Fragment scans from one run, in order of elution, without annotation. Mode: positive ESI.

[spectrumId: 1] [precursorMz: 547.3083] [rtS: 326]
mz        Height
-------------------
119.082   2.2
133.084   2.9
158.104   2.0
162.112   4.1
227.203   2.3
249.162   1.7
290.783   1.7
325.198   1.7
473.766   1.9
516.792   1.9
544.314   2.6
544.341   2.6
545.325   2.2
547.311   100.0

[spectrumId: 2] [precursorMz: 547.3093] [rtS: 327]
mz        Height
-------------------
119.086   4.6
158.119   3.3
165.068   3.0
241.096   3.0
263.188   3.4
351.214   4.0
353.147   4.6
372.666   3.3
374.300   3.2
393.157   3.5
485.212   4.3
525.255   3.2
545.331   5.1
547.311   100.0

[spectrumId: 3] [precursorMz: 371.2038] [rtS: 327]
mz        Height
-------------------
125.941   0.9
147.122   1.5
159.114   1.1
187.148   1.9
197.133   1.2
247.170   1.1
279.216   1.2
319.247   1.1
337.250   2.5
346.205   1.1
355.266   12.1
369.188   1.5
369.287   1.6
371.205   100.0

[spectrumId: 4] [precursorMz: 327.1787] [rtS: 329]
mz        Height
-------------------
79.055    2.6
85.063    2.2
107.053   4.1
113.134   2.4
139.148   2.1
173.024   2.7
177.027   2.5
177.116   2.2
208.175   2.5
218.158   4.1
249.256   2.1
277.211   2.5
313.078   3.5
327.177   100.0

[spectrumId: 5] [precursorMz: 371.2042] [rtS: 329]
mz        Height
-------------------
85.031    5.1
86.095    5.6
111.116   4.9
127.073   3.9
177.109   4.5
197.082   4.7
198.146   6.9
224.045   6.2
227.071   4.1
243.160   4.9
337.235   7.1
347.218   6.4
369.201   6.7
371.200   100.0

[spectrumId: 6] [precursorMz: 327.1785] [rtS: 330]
mz        Height
-------------------
97.026    5.1
98.058    5.1
119.096   7.6
121.098   6.5
129.112   6.7
183.047   8.7
185.027   5.5
205.147   5.1
207.170   5.1
247.043   5.9
261.110   5.1
261.216   6.3
325.157   13.7
327.178   100.0

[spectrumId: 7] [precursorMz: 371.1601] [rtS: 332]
mz        Height
-------------------
85.028    14.7
91.020    6.8
109.025   7.5
117.073   8.8
121.101   12.2
124.120   6.2
218.910   8.3
230.204   6.0
262.106   7.3
275.068   8.5
300.156   9.3
350.002   7.3
351.108   7.5
371.164   100.0

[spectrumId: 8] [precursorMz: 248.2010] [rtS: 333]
mz        Height
-------------------
103.052   8.2
105.073   33.2
122.095   56.8
123.099   8.0
124.088   7.4
127.117   12.5
138.103   5.1
144.141   6.2
153.089   6.8
194.122   14.8
206.142   11.9
248.201   100.0

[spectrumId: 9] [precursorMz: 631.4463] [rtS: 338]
mz        Height
-------------------
89.059    4.9
133.085   4.3
199.169   100.0
200.173   12.2
613.415   10.9
614.419   3.8
631.446   15.9

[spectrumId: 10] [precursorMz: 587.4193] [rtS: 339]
mz        Height
-------------------
89.059    3.9
133.086   5.1
199.169   100.0
200.173   10.1
569.390   15.2
570.392   4.5
587.420   12.6

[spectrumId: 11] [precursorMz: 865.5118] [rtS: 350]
mz        Height
-------------------
89.058    6.5
121.098   4.4
171.138   9.0
172.141   16.8
215.144   7.1
352.223   4.9
454.297   11.9
684.427   4.6
700.276   4.5
861.572   11.0
862.580   6.3
863.458   6.8
863.513   6.2
865.517   100.0

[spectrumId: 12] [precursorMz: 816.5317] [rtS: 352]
mz        Height
-------------------
89.057    28.0
171.139   100.0
177.089   10.4
177.111   10.9
215.127   38.4
216.125   12.9
219.093   9.9
286.021   9.7
298.246   12.1
303.188   10.2
476.260   12.4
757.397   12.1
813.367   10.9
816.537   67.6

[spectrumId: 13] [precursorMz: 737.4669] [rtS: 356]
mz        Height
-------------------
211.901   3.1
213.182   4.3
214.191   6.1
323.258   2.5
399.196   2.8
423.273   3.1
551.300   2.8
624.328   2.8
681.335   2.6
733.476   19.4
734.417   4.4
734.482   15.1
735.485   8.5
737.468   100.0

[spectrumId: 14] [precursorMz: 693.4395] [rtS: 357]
mz        Height
-------------------
89.060    4.8
131.082   2.8
173.131   3.8
214.188   3.8
517.267   3.8
573.309   3.0
577.293   3.9
635.345   3.3
637.344   4.9
689.458   7.0
690.410   5.3
690.452   19.8
691.460   10.8
693.442   100.0

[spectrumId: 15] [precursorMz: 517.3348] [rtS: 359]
mz        Height
-------------------
124.080   5.2
133.099   6.7
161.135   7.2
176.155   5.4
199.163   5.7
203.189   4.9
233.185   5.7
261.221   6.9
261.994   5.2
441.286   6.3
514.292   6.1
514.331   7.8
515.308   9.7
517.336   100.0

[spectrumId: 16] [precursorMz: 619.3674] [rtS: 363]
mz        Height
-------------------
243.941   11.9
267.938   12.9
287.950   16.5
289.945   11.9
351.961   15.2
393.970   14.3
413.976   15.1
415.974   13.1
455.988   12.0
475.995   16.9
477.986   13.9
540.004   37.2
558.016   22.9
619.368   100.0

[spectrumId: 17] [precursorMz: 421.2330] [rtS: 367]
mz        Height
-------------------
108.044   4.4
146.981   15.4
149.120   4.2
157.119   3.8
211.156   6.9
213.100   4.4
221.054   4.2
227.208   6.4
243.172   4.5
321.143   7.3
385.343   4.5
419.189   9.6
419.245   9.8
421.235   100.0

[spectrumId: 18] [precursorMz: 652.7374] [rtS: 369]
mz        Height
-------------------
89.059    61.1
121.065   28.5
133.085   77.0
166.090   18.3
177.113   52.4
188.104   16.9
199.128   18.4
227.201   28.3
247.204   19.8
291.235   28.9
647.057   20.8
650.747   36.3
651.083   30.7
652.737   100.0

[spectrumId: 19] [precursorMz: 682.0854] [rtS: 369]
mz        Height
-------------------
89.059    91.1
133.085   92.6
177.114   54.7
188.104   27.9
227.198   40.1
247.202   41.9
291.230   30.8
407.200   28.3
674.426   28.1
675.089   34.1
679.438   31.4
680.096   35.3
680.436   74.6
682.090   100.0

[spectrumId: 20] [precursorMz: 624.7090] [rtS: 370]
mz        Height
-------------------
89.059    7.7
133.085   8.9
177.112   5.5
221.138   3.7
246.919   3.3
247.934   3.1
287.949   3.1
291.231   3.5
393.970   4.0
540.005   7.9
622.029   100.0
623.037   23.6
624.702   21.6

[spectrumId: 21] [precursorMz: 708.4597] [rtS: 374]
mz        Height
-------------------
227.201   1.3
507.278   2.7
708.460   100.0

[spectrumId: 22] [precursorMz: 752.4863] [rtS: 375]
mz        Height
-------------------
227.200   2.2
228.203   1.5
551.303   2.5
752.486   100.0

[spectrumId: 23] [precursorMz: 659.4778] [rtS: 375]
mz        Height
-------------------
89.059    5.0
133.086   5.8
227.201   100.0
228.204   14.8
641.448   11.1
642.451   3.9
659.478   18.5

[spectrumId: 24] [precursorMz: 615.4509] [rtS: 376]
mz        Height
-------------------
89.059    4.8
133.085   4.9
227.201   100.0
228.204   16.1
597.422   13.4
598.423   4.9
615.451   14.3

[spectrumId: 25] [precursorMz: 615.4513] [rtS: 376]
mz        Height
-------------------
89.059    4.2
133.086   4.9
227.201   100.0
228.204   16.9
597.423   17.6
598.426   5.8
615.452   19.0

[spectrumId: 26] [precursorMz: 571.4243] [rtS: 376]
mz        Height
-------------------
89.059    3.2
133.086   4.0
227.201   100.0
228.204   16.5
553.395   16.1
554.399   5.0
571.425   10.4

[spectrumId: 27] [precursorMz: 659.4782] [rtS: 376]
mz        Height
-------------------
89.060    4.5
133.086   6.3
227.201   100.0
228.204   17.9
597.420   3.9
641.448   11.0
659.477   16.5

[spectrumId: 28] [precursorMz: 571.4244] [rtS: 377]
mz        Height
-------------------
89.059    3.0
133.085   3.8
227.201   100.0
228.204   16.8
553.395   15.6
554.398   4.8
571.425   9.8

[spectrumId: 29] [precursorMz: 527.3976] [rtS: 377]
mz        Height
-------------------
227.200   100.0
228.204   16.9
509.369   14.6
510.372   4.5
527.398   5.0

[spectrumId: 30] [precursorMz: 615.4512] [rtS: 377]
mz        Height
-------------------
89.059    4.4
133.085   4.9
227.201   100.0
228.204   17.7
597.420   11.6
598.425   4.0
615.451   12.4

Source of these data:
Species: Homo sapiens
Acquired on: maXis
Study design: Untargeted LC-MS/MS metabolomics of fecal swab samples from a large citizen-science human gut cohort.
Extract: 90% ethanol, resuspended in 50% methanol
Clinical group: unhealthy (not otherwise specified)
Material: feces
Project: AmericanGut3K dataset
Repository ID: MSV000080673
